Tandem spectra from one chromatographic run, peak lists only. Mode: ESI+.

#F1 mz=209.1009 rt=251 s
84.9678  21% / 103.0605  28% / 120.9569  5% / 122.9741  7% / 131.0546  7% / 133.9812  6% / 138.9694  19% / 156.9800  34% / 158.9946  6% / 166.0866  7% / 174.9898  100% / 175.9896  9% / 176.9912  6% / 184.9736  38% / 193.0007  5% / 202.9858  6%

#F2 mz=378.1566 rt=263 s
160.1186  8% / 172.1197  4% / 188.1123  23% / 189.1172  4% / 190.1317  2% / 204.1089  4% / 216.1072  100% / 217.1127  23% / 218.1245  7% / 290.8999  3% / 308.9130  6% / 354.8872  3%

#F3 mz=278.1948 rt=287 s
91.0616  47% / 105.0768  63% / 115.0610  13% / 117.0764  69% / 129.0763  25% / 141.0759  10% / 155.0914  43% / 178.0833  27% / 179.0908  38% / 191.0909  100% / 192.0966  26% / 193.1057  17% / 203.0907  26% / 204.0981  33% / 205.1061  54% / 206.1093  7% / 217.1061  11% / 218.1139  69% / 219.1170  10% / 233.1374  88% / 234.1408  13% / 278.1948  43%

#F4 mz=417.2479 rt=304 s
313.2018  4% / 368.8853  10% / 371.2444  12% / 372.2497  6% / 417.2490  100%

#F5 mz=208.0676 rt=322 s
84.9672  69% / 120.9616  13% / 138.9694  20% / 156.9797  49% / 174.9910  71% / 184.1167  100% / 184.9754  42% / 196.1177  15%

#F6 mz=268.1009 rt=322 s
184.1184  55% / 185.1225  6% / 212.1105  45% / 230.9424  6% / 239.9385  6% / 268.1026  100%

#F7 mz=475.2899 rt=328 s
228.0229  4% / 246.0355  6% / 371.2431  5% / 429.2850  12% / 430.2792  4% / 475.2895  100%

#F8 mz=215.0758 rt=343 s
98.9819  4% / 103.0117  3% / 121.0247  5% / 139.0352  4% / 156.0872  8% / 158.9355  3% / 184.1174  100% / 185.1206  4% / 193.9535  7% / 194.9520  4% / 196.1189  5% / 204.0264  3% / 212.1125  92% / 213.1147  9%

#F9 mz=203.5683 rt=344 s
184.1179  100% / 185.1221  15% / 189.5505  11% / 196.1171  12%

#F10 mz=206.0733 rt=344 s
84.9677  3% / 103.0124  6% / 121.0240  8% / 139.0327  4% / 156.0874  5% / 156.9803  3% / 168.0865  3% / 174.9936  3% / 184.1178  100% / 185.1215  15% / 196.1178  8%

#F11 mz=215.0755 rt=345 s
56.9756  3% / 84.9664  2% / 85.0028  4% / 103.0132  9% / 121.0231  7% / 128.0694  2% / 129.0769  1% / 139.0330  3% / 154.0711  2% / 156.0865  6% / 162.0982  7% / 168.0857  2% / 172.1159  2% / 183.1043  2% / 184.1172  100% / 185.1199  9% / 190.0553  3% / 190.0925  2% / 193.9522  2% / 196.1187  5% / 212.1119  93% / 213.1133  9%

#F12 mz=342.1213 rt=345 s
184.1159  4% / 212.1125  13% / 241.1121  2% / 268.1010  100% / 269.1045  13% / 270.1076  2% / 276.0931  1% / 280.0670  3% / 286.1103  8% / 298.0797  11% / 299.0825  1% / 305.0848  2% / 313.1325  1% / 314.0908  20% / 316.0889  21% / 317.0915  5% / 319.1000  4% / 328.1047  20% / 333.1181  8% / 334.1011  30% / 335.1006  5% / 342.1216  16%

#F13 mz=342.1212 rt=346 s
184.1168  5% / 212.1116  12% / 213.1151  3% / 242.1235  2% / 268.1013  100% / 269.1046  18% / 270.1129  2% / 276.0985  1% / 280.0696  4% / 286.1088  5% / 298.0799  9% / 299.0834  2% / 305.0872  3% / 314.0906  12% / 316.0899  21% / 317.0917  4% / 319.1003  4% / 328.1051  17% / 333.1189  6% / 334.0999  29% / 335.1051  3% / 342.1195  10%

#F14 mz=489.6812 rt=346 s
268.1011  34% / 269.1042  6% / 286.1118  2% / 298.0796  2% / 305.0863  6% / 314.0907  24% / 316.0891  6% / 319.1015  15% / 320.1046  2% / 328.1058  48% / 329.1085  5% / 333.1172  45% / 334.1059  7% / 335.1075  2% / 342.1214  100% / 343.1240  12% / 344.1193  2% / 360.0788  2% / 370.0991  2% / 378.0895  2% / 388.1098  8% / 489.6809  9%

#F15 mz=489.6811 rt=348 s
268.1011  45% / 269.1042  7% / 286.1114  3% / 298.0791  3% / 305.0855  7% / 314.0905  30% / 315.0953  3% / 316.0900  8% / 319.1016  18% / 328.1059  55% / 329.1090  6% / 333.1170  43% / 334.1033  11% / 335.1049  3% / 342.1212  100% / 343.1246  11% / 344.1180  2% / 360.0791  3% / 370.1000  3% / 378.0895  4% / 388.1099  11% / 489.6813  8%

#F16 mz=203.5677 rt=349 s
85.0039  5% / 103.0139  9% / 121.0234  7% / 128.0677  4% / 168.0860  6% / 184.1176  100% / 185.1210  5% / 196.1158  5%

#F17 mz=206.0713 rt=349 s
56.9753  2% / 85.0032  7% / 103.0137  8% / 121.0223  7% / 139.0322  2% / 155.0735  2% / 156.0850  5% / 168.0887  2% / 182.1004  4% / 184.0846  3% / 184.1173  100% / 185.1194  11% / 190.0512  2% / 196.1161  6%

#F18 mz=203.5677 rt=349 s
85.0032  4% / 103.0116  7% / 121.0245  4% / 156.0860  5% / 168.0869  4% / 184.0853  4% / 184.1173  100% / 185.1209  5% / 196.1163  4%

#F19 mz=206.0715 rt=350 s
84.9666  4% / 85.0033  4% / 103.0134  10% / 121.0232  6% / 128.0542  3% / 146.0656  4% / 156.0870  9% / 169.0938  4% / 174.9902  5% / 182.1032  3% / 184.1172  100% / 185.1217  17% / 186.1235  3% / 196.1150  4%

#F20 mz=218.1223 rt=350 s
85.0035  3% / 103.0139  12% / 121.0224  4% / 139.0337  4% / 156.0872  9% / 162.0975  42% / 163.1006  4% / 172.1176  9% / 184.1172  99% / 185.1201  15% / 188.1122  9% / 189.1179  4% / 190.0547  5% / 190.0911  8% / 190.1301  7% / 196.1184  9% / 200.1131  5% / 204.0704  4% / 212.1121  100% / 213.1151  16% / 214.1229  5% / 218.1221  43%

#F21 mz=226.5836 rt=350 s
116.9781  18% / 118.9763  18% / 121.0232  13% / 174.9912  21% / 184.1157  83% / 185.1213  22% / 212.1116  100% / 213.1174  23%

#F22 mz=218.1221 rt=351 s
85.0033  6% / 98.9833  3% / 103.0124  8% / 121.0234  7% / 128.0638  4% / 144.0899  3% / 156.0892  6% / 162.0975  40% / 168.0856  3% / 172.1195  9% / 184.1174  99% / 185.1221  13% / 188.1156  4% / 189.1219  7% / 190.0508  4% / 190.0912  11% / 190.1255  7% / 196.1156  7% / 200.1128  8% / 212.1125  100% / 213.1151  20% / 218.1217  55%

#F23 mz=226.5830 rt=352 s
139.0337  10% / 174.9915  18% / 184.1171  60% / 184.9749  21% / 185.1186  12% / 194.9505  9% / 200.9543  12% / 210.9265  10% / 212.1129  100% / 213.1166  10%

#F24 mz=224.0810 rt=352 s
113.9690  21% / 117.9869  27% / 140.9646  23% / 176.9860  40% / 184.1159  100% / 184.9758  15% / 193.9513  19% / 194.9934  19% / 212.1122  49%

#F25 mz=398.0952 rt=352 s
268.1041  15% / 280.0690  11% / 294.1113  4% / 298.0797  39% / 316.0879  72% / 317.0954  15% / 328.0836  7% / 334.0999  100% / 335.1048  20% / 336.1210  20% / 337.1263  4% / 342.0643  4% / 346.1015  17% / 370.0691  6% / 378.0886  10% / 388.0697  13% / 389.0783  4% / 398.0909  30%

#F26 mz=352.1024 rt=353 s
121.0342  5% / 151.0441  8% / 197.0471  5% / 268.1004  100% / 269.1056  13% / 280.0676  7% / 298.0785  11% / 305.0855  6% / 314.0888  16% / 316.0891  25% / 319.1056  13% / 328.1084  19% / 333.1125  11% / 334.0995  41% / 335.1063  5% / 342.1208  29%

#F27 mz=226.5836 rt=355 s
119.9826  34% / 138.9727  31% / 174.9944  37% / 184.1196  83% / 184.9727  44% / 200.9532  38% / 212.1109  100%

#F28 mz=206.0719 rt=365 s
84.9670  67% / 184.1153  100% / 185.1220  47%

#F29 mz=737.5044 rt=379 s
737.3566  1% / 737.5025  100%

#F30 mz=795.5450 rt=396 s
795.2656  2% / 795.3214  2% / 795.4340  5% / 795.5465  100%

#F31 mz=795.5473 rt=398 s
795.4494  4% / 795.5441  100%

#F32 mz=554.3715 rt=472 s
554.3757  100%

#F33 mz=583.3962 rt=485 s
117.0997  4% / 233.1796  4% / 583.3970  100%

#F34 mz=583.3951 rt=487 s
117.0983  4% / 583.3950  100%

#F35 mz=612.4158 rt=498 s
117.0958  5% / 612.4154  100%

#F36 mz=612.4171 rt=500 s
117.0969  3% / 175.1415  3% / 612.4155  100%

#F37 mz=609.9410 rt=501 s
117.0991  99% / 175.1353  100% / 233.1836  90% / 447.2916  69%

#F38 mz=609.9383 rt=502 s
117.0962  100%

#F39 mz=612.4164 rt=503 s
87.0513  6% / 117.0968  4% / 612.4138  100%

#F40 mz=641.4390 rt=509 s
99.0860  4% / 117.0961  5% / 175.1389  8% / 641.4371  100%

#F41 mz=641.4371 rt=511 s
117.0987  6% / 157.1105  4% / 175.1372  5% / 233.1819  3% / 389.2510  3% / 637.6791  2% / 641.4374  100%

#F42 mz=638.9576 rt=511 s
117.0989  100% / 175.1387  75% / 584.4082  27% / 637.4390  41%

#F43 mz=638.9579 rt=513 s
117.0969  100% / 175.1388  86% / 233.1793  64% / 331.2126  46% / 371.2440  54% / 431.2926  54% / 447.2983  53% / 637.4299  99%

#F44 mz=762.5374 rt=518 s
99.0877  60% / 108.0930  69% / 117.0977  88% / 157.1277  64% / 175.1381  87% / 186.1300  52% / 233.1799  100% / 409.2697  60% / 438.2952  77% / 447.2959  64% / 467.8131  44% / 496.3354  80% / 505.3390  74% / 525.3578  60% / 525.8515  58% / 554.3749  76% / 554.8763  58% / 563.3748  46% / 612.4204  49% / 621.4147  72% / 679.4645  82% / 737.5084  54%

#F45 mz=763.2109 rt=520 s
108.0944  51% / 117.0970  100% / 157.1110  29% / 157.1280  34% / 175.1387  80% / 186.1309  34% / 233.1764  40% / 380.2484  29% / 409.2688  53% / 409.7753  33% / 438.2930  71% / 447.2925  66% / 467.3127  52% / 496.3318  65% / 505.3347  50% / 525.3548  34% / 525.8601  31% / 563.3817  51% / 621.4171  54% / 622.4218  32% / 679.4615  58% / 737.4960  44%

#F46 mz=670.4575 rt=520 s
117.0970  10% / 166.1326  4% / 429.2849  4% / 569.3765  4% / 670.4564  100%

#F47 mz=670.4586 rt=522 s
81.0408  2% / 99.0849  3% / 115.0827  3% / 117.0979  10% / 175.1389  7% / 233.1771  2% / 313.1982  3% / 389.2504  2% / 395.2619  2% / 447.2914  3% / 563.3819  2% / 670.4579  100%

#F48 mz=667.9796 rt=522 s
81.0388  31% / 117.0975  100% / 118.1025  34% / 175.1389  83% / 233.1798  40% / 313.2007  33% / 389.2567  31% / 416.2821  28% / 429.2856  31% / 447.2851  32% / 621.4420  32%

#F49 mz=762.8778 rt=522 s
81.0388  45% / 99.0882  40% / 115.0821  49% / 117.0971  100% / 157.1276  67% / 166.1349  45% / 175.1376  94% / 186.1300  48% / 233.1771  44% / 380.2508  69% / 389.2543  60% / 409.2686  85% / 438.2910  64% / 438.7927  58% / 447.3008  65% / 467.3123  72% / 496.3338  60% / 505.3392  74% / 554.3787  44% / 563.3678  49% / 621.4169  86% / 679.4619  81%

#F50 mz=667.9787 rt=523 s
81.0380  35% / 117.0990  100% / 157.1063  29% / 166.1308  27% / 175.1402  76% / 233.1778  51% / 331.2141  25% / 371.2455  24% / 445.2818  24% / 505.3432  27% / 577.3774  24%

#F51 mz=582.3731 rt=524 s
87.0505  11% / 475.2902  3% / 559.3638  7% / 559.8697  5% / 580.3591  4% / 582.3706  100%

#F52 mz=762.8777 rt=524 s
87.0519  35% / 99.0887  30% / 117.0979  60% / 157.1284  51% / 175.1382  78% / 186.1309  52% / 233.1793  40% / 380.2504  39% / 389.2513  38% / 409.2674  39% / 438.2881  100% / 447.2963  66% / 467.3150  64% / 467.8132  30% / 496.3287  28% / 505.3337  40% / 525.3539  42% / 554.3771  37% / 563.3789  39% / 621.4144  54% / 679.4560  76% / 737.5070  43%

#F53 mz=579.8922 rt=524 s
87.0520  100% / 559.3653  32%

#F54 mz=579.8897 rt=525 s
87.0525  100% / 559.3635  56%

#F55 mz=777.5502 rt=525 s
99.0866  44% / 117.0962  92% / 175.1391  100% / 233.1799  41% / 380.2488  36% / 389.2539  28% / 402.2672  27% / 409.2680  51% / 433.2796  42% / 438.2866  63% / 447.2948  69% / 460.3083  33% / 467.3089  29% / 489.3273  30% / 496.3304  48% / 505.3384  29% / 518.3534  34% / 525.3490  33% / 525.8560  38% / 563.3818  36% / 679.4639  43% / 737.5054  60%

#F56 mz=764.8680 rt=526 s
117.0974  20% / 157.1275  18% / 175.1383  18% / 233.1783  15% / 380.2498  15% / 389.2534  18% / 409.2710  18% / 438.2917  19% / 447.2961  18% / 467.3138  19% / 496.3324  22% / 496.8315  14% / 505.3347  16% / 525.3564  15% / 554.3768  14% / 563.3788  12% / 583.3917  12% / 621.4205  19% / 679.4643  15% / 680.4645  11% / 737.5040  17% / 764.8651  100%

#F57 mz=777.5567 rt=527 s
87.0502  30% / 99.0863  45% / 115.0817  47% / 117.0980  100% / 175.1382  65% / 313.2037  38% / 389.2539  47% / 402.2642  31% / 431.2801  38% / 433.2802  36% / 460.2999  37% / 467.3075  35% / 489.3233  30% / 491.3300  36% / 496.3236  33% / 505.3384  33% / 518.3422  38% / 549.3649  33% / 563.3794  41% / 621.4182  34% / 665.4521  42% / 737.5012  35%

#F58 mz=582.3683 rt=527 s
87.0505  13% / 117.0986  5% / 560.3702  6% / 582.3701  100%

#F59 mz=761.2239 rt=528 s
117.0976  100% / 175.1393  62% / 233.1787  65% / 351.2269  33% / 380.2492  66% / 389.2568  55% / 409.2715  57% / 409.7715  33% / 438.2900  79% / 447.2948  53% / 467.3100  71% / 496.3330  56% / 496.8340  41% / 505.3385  55% / 525.3527  58% / 525.8530  41% / 554.3749  42% / 563.3797  45% / 583.3954  34% / 621.4243  36% / 679.4611  46% / 737.5045  55%

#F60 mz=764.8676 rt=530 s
117.0968  18% / 157.1273  11% / 175.1392  15% / 186.1298  12% / 380.2519  13% / 409.2719  16% / 438.2914  15% / 438.7929  11% / 447.2946  21% / 467.3135  21% / 467.8122  11% / 496.3331  23% / 496.8376  13% / 505.3326  11% / 525.3525  14% / 525.8577  10% / 554.3717  12% / 563.3795  11% / 621.4231  13% / 679.4623  13% / 737.5000  16% / 764.8637  100%

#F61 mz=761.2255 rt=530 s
117.0973  85% / 157.1086  45% / 157.1265  42% / 175.1385  89% / 233.1798  66% / 380.2508  41% / 389.2533  57% / 409.2708  70% / 438.2904  67% / 447.2953  74% / 467.3109  84% / 467.8115  62% / 496.3329  100% / 496.8319  58% / 505.3367  47% / 525.3557  62% / 554.3698  56% / 554.8798  40% / 563.3785  43% / 621.4175  59% / 679.4609  53% / 737.5082  65%

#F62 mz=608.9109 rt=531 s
87.0514  100% / 354.0797  19% / 588.3839  59% / 588.8904  31%

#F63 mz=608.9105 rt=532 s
87.0508  100% / 542.7305  14% / 588.3865  34% / 588.8850  29% / 589.3878  15%

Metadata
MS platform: impact
Preparation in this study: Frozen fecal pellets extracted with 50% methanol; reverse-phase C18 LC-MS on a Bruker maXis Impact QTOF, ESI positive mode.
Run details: run type: pooled QC; method: LC-MS C18 positive ESI, maXis Impact
